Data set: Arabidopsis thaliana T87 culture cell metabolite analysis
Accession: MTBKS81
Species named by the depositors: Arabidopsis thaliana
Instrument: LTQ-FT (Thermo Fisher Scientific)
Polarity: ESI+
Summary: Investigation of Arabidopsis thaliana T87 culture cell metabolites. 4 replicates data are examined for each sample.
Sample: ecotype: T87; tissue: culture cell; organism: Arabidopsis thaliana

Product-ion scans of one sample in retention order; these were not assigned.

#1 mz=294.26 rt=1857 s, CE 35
{249.03, 1000}
{250.11, 116}

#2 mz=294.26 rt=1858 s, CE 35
{249.06, 1000}
{250.06, 106}

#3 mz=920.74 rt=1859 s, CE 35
{827.06, 462}
{832.88, 421}
{835.96, 495}
{839.05, 503}
{848.36, 485}
{850.19, 305}
{853.34, 468}
{864.55, 701}
{871.77, 306}
{873.31, 604}
{874.35, 328}
{875.16, 558}
{879.94, 479}
{891.24, 389}
{892.62, 366}
{893.85, 1000}
{895.73, 303}
{904.63, 398}

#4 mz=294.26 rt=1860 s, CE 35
{249.02, 1000}
{249.99, 106}

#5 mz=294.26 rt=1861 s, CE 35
{249.09, 1000}
{250.18, 88}

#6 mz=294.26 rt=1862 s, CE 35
{248.99, 1000}
{249.97, 92}

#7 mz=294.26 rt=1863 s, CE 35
{249.00, 1000}
{250.13, 97}

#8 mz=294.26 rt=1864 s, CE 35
{249.02, 1000}
{250.06, 114}

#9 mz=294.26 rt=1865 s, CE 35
{249.00, 1000}
{250.04, 104}

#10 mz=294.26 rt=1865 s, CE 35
{249.00, 1000}
{250.03, 113}

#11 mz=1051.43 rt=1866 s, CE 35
{900.19, 427}
{992.08, 782}
{994.30, 588}
{1001.05, 678}
{1004.04, 722}
{1011.24, 514}
{1012.20, 745}
{1017.60, 454}
{1019.40, 448}
{1020.40, 527}
{1023.02, 490}
{1028.44, 449}
{1029.56, 1000}
{1030.74, 975}
{1032.61, 986}
{1033.51, 612}
{1034.40, 502}
{1035.76, 434}

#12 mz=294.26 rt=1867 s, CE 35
{249.01, 1000}
{249.99, 83}
